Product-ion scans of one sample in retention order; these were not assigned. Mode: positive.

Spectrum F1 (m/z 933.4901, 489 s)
mass/charge	270.980	279.172	313.273	555.167	583.246	710.329	711.312	851.389	887.417	931.455
Relative	413	494	628	390	1000	512	500	378	808	506

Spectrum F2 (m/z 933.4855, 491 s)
mass/charge	313.276	334.091	401.051	583.251	584.258	751.332	887.417	888.410	915.453	931.437
Relative	551	595	845	922	517	1000	707	646	551	940

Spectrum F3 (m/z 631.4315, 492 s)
mass/charge	146.056	199.150	204.060	224.153	313.275	430.907	465.696	614.419	629.388	629.872
Relative	769	808	680	1000	936	795	731	821	693	795

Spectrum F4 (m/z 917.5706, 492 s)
mass/charge	344.048	458.082	497.834	546.260	583.240	770.177	789.982	899.156	900.565	915.437
Relative	663	590	639	639	711	663	843	687	614	1000

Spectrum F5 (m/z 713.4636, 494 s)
mass/charge	215.061	362.936	457.207	458.213	512.293	520.498	547.819	612.442	656.267	683.416
Relative	702	608	946	1000	784	635	622	649	608	716

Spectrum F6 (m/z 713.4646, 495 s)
mass/charge	226.950	457.205	458.205	484.295	511.285	513.315	537.412	579.421	666.309	711.550
Relative	485	1000	350	325	660	305	810	335	345	530

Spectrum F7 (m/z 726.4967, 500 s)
mass/charge	111.086	162.013	204.141	331.219	385.178	426.284	438.167	639.277	645.474	719.457
Relative	548	630	562	630	630	589	562	589	1000	685

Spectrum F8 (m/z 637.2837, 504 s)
mass/charge	198.964	352.935	362.923	371.156	430.910	475.222	500.791	563.230	564.225	573.210
Relative	486	560	1000	505	673	514	626	915	691	467

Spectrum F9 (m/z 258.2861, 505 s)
mass/charge	107.966	109.098	117.091	149.952	196.968	202.005	219.092	225.075	256.170	256.261
Relative	600	640	680	613	587	693	600	733	600	1000

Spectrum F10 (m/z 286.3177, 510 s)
mass/charge	111.077	132.036	143.990	169.194	220.937	244.260	265.173	268.300	284.182	284.297
Relative	762	452	436	413	325	428	436	397	325	1000

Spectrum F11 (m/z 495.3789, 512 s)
mass/charge	173.084	226.949	299.191	321.216	413.030	416.178	437.243	454.235	493.381	493.559
Relative	505	1000	495	533	533	542	514	524	589	542

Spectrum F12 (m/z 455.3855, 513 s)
mass/charge	121.100	135.113	226.067	336.325	363.325	389.208	433.796	438.376	453.790	453.841
Relative	1000	1000	697	658	947	842	697	697	802	750

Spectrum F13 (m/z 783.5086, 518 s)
mass/charge	137.060	147.117	231.177	249.180	277.178	313.273	314.275	351.213	589.442	590.442
Relative	135	125	189	301	708	285	265	787	1000	333

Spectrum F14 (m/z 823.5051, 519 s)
mass/charge	335.181	336.180	391.209	511.284	567.239	647.445	648.447	649.453	689.450	805.465
Relative	1000	253	215	363	512	673	240	191	183	185

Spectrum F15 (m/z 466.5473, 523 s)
mass/charge	189.178	196.117	249.152	348.284	401.742	408.226	445.364	463.296	463.340	464.296
Relative	302	319	302	390	313	330	1000	313	352	440

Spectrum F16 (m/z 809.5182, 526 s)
mass/charge	121.076	216.991	331.209	349.199	409.217	492.387	497.313	553.253	633.434	807.566
Relative	591	571	591	876	876	610	619	971	1000	829

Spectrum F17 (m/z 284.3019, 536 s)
mass/charge	70.049	127.918	135.116	191.176	194.873	201.124	232.863	247.242	268.295	282.223
Relative	699	726	1000	726	713	726	795	973	713	754

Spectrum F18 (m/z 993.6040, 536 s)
mass/charge	313.279	348.099	463.136	785.416	800.426	865.490	867.494	905.518	947.526	948.541
Relative	291	295	276	302	261	526	265	388	1000	590

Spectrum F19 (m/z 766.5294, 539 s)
mass/charge	226.948	317.205	320.260	321.258	362.920	419.319	492.885	586.559	587.549	748.617
Relative	1000	615	547	820	581	564	829	667	701	709

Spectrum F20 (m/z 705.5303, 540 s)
mass/charge	226.943	229.148	274.110	309.202	334.203	430.906	439.302	533.832	669.476	703.405
Relative	1000	490	604	479	667	500	770	625	490	833

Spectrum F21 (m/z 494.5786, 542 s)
mass/charge	144.074	313.208	314.870	368.145	368.661	381.300	447.235	488.268	488.772	492.556
Relative	445	540	482	1000	759	511	643	693	818	474

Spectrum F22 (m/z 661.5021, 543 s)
mass/charge	158.967	226.957	243.173	255.071	343.196	344.177	430.924	592.526	593.531	658.415
Relative	754	822	795	699	644	631	617	658	1000	658

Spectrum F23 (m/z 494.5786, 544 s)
mass/charge	226.950	288.926	347.167	355.156	368.145	381.287	488.270	488.770	489.280	492.543
Relative	776	1000	372	635	923	436	776	500	455	391

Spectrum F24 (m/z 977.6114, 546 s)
mass/charge	226.945	313.268	514.341	659.363	720.359	795.455	941.976	959.583	972.574	975.564
Relative	209	297	182	247	179	220	182	182	233	1000

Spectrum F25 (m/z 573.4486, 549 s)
mass/charge	133.083	266.279	282.273	284.296	285.301	534.525	552.537	570.388	570.546	571.543
Relative	340	547	340	360	1000	400	740	333	727	427

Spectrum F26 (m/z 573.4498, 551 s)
mass/charge	139.155	226.954	240.261	243.946	329.974	519.241	524.725	552.534	571.420	571.545
Relative	761	687	746	821	702	746	702	941	941	1000

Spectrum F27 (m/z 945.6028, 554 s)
mass/charge	337.275	362.922	587.240	631.322	815.441	816.446	817.446	843.472	844.471	927.558
Relative	105	78	93	170	1000	667	99	253	99	123

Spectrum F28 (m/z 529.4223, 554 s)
mass/charge	155.025	173.150	188.965	204.927	226.945	252.153	259.795	298.676	421.180	496.366
Relative	830	864	830	745	745	763	796	796	796	1000

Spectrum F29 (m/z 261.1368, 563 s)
mass/charge	109.062	117.960	185.073	199.129	219.104	230.914	259.028	259.110	259.182	259.285
Relative	797	966	813	1000	847	966	881	797	797	830

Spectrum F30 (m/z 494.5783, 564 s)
mass/charge	113.132	158.965	226.952	288.923	294.936	424.901	430.156	444.234	446.165	491.288
Relative	245	494	1000	738	354	227	240	227	245	315

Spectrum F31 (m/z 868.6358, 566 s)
mass/charge	226.949	500.320	501.324	570.321	655.422	696.462	697.471	766.510	850.596	866.085
Relative	71	1000	316	84	71	87	77	77	95	79

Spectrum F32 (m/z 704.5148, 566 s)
mass/charge	226.953	262.253	280.262	286.193	506.420	524.430	525.437	542.440	543.445	544.445
Relative	89	236	118	84	100	489	143	1000	446	93

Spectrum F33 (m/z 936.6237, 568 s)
mass/charge	482.300	500.321	654.408	752.523	868.611	869.616	870.630	890.602	891.594	892.595
Relative	141	1000	127	124	827	418	241	269	209	125

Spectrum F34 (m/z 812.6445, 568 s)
mass/charge	216.166	262.253	263.250	280.261	395.200	632.561	633.565	650.574	651.578	739.028
Relative	121	204	187	139	106	258	231	1000	389	108

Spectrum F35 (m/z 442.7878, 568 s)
mass/charge	308.155	362.717	371.721	372.228	372.723	378.723	433.788	434.290	434.791	435.295
Relative	287	376	630	488	230	190	1000	269	219	188

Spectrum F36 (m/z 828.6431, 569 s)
mass/charge	262.253	298.275	524.432	538.445	648.559	649.561	650.567	666.565	667.567	810.608
Relative	193	204	368	370	407	210	520	1000	375	370

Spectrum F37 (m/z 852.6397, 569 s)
mass/charge	248.149	299.199	313.274	572.287	623.386	726.494	727.494	803.900	850.508	850.638
Relative	655	621	919	644	632	621	1000	609	621	919

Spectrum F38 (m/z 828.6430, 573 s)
mass/charge	280.261	506.422	524.429	525.433	542.440	543.443	648.555	650.571	666.565	667.565
Relative	207	188	1000	485	589	231	324	218	996	375

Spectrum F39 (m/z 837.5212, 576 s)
mass/charge	226.952	349.198	350.201	511.287	512.292	581.255	661.466	662.464	703.476	835.456
Relative	229	1000	309	447	224	621	715	254	238	208

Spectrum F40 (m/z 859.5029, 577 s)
mass/charge	137.059	371.191	373.235	385.179	533.265	603.236	604.235	703.492	855.486	857.578
Relative	224	496	267	241	561	1000	430	316	237	302

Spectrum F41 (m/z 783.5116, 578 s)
mass/charge	137.060	249.183	277.180	278.183	313.272	351.217	352.219	489.304	589.443	590.449
Relative	211	201	658	232	314	203	168	105	1000	359

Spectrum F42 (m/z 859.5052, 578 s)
mass/charge	160.982	320.871	371.182	372.181	533.269	534.274	603.241	604.242	691.810	841.467
Relative	425	374	609	408	693	481	1000	453	307	341

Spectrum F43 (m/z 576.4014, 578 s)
mass/charge	112.049	330.232	384.968	413.298	496.703	502.308	566.389	572.749	573.409	574.345
Relative	605	789	816	579	724	789	592	592	1000	882

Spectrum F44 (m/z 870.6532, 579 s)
mass/charge	500.318	502.334	503.332	504.344	558.322	755.523	768.543	837.479	852.613	868.620
Relative	156	1000	269	200	196	151	225	152	176	450

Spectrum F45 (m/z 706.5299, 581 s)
mass/charge	252.267	264.268	282.278	283.284	300.287	508.437	526.444	527.449	544.457	545.458
Relative	122	129	237	109	109	151	589	227	1000	191

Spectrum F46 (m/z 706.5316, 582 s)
mass/charge	226.948	264.268	282.276	526.448	527.446	528.453	544.455	545.460	546.462	688.499
Relative	76	69	161	669	190	63	1000	391	104	78

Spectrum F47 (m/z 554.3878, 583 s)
mass/charge	133.078	173.081	254.139	262.251	266.282	274.186	282.320	551.350	552.336	552.372
Relative	612	650	675	637	937	662	650	675	1000	975

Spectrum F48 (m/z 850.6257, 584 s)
mass/charge	226.949	313.271	328.227	539.290	592.481	611.478	686.593	687.599	690.600	848.469
Relative	689	866	644	933	767	733	800	711	633	1000

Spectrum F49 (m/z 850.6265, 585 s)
mass/charge	280.264	500.324	539.285	592.491	646.849	674.569	692.582	715.361	835.458	848.479
Relative	1000	825	804	753	742	784	918	877	877	866

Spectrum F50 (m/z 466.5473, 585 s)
mass/charge	125.131	235.165	239.048	242.280	416.249	422.443	438.273	445.275	445.368	447.752
Relative	612	541	576	1000	565	553	624	683	565	576

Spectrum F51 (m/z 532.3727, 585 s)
mass/charge	158.961	210.122	358.273	362.929	363.798	411.317	529.374	529.817	530.383	530.456
Relative	790	903	1000	823	790	823	758	726	1000	726

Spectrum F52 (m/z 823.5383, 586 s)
mass/charge	263.236	280.263	323.299	349.197	423.239	567.272	630.550	648.554	649.554	666.565
Relative	261	269	326	196	235	528	306	640	238	1000

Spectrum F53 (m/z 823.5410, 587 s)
mass/charge	226.948	277.180	316.287	497.311	567.270	568.289	569.284	648.559	666.567	667.574
Relative	118	138	120	146	162	99	105	251	1000	182

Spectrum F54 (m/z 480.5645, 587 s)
mass/charge	169.026	177.074	177.124	213.116	226.119	256.294	373.723	391.765	448.254	477.352
Relative	762	778	1000	778	778	889	841	746	921	698

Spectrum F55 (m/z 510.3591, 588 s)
mass/charge	142.937	177.108	188.104	215.117	232.126	300.137	355.138	379.777	442.148	508.579
Relative	124	117	127	127	132	132	122	137	124	1000

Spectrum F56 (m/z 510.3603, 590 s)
mass/charge	142.934	226.953	314.750	373.217	499.351	499.863	507.327	508.297	508.337	508.581
Relative	69	83	54	74	144	77	92	72	83	1000

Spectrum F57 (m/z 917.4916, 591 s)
mass/charge	270.986	583.247	605.282	651.452	655.269	789.386	829.403	871.422	872.424	899.454
Relative	1000	966	369	339	343	386	322	538	386	597

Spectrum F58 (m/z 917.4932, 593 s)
mass/charge	270.986	401.050	466.533	583.250	651.451	652.462	871.428	872.423	899.458	900.453
Relative	649	636	386	891	377	518	777	592	1000	632

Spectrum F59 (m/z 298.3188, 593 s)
mass/charge	100.119	147.051	219.105	225.224	228.203	284.179
Relative	980	940	820	840	820	1000

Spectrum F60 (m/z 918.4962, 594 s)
mass/charge	226.952	270.987	583.250	584.269	655.262	871.425	872.431	899.465	900.456	901.467
Relative	379	293	1000	421	316	758	448	693	642	436

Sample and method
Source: Cyanobacteria
Mass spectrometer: maXis
Preparation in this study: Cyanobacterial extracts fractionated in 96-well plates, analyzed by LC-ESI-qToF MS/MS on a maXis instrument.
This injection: method: LC-ESI-qToF MS/MS, maXis
Data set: Cyanobacteria
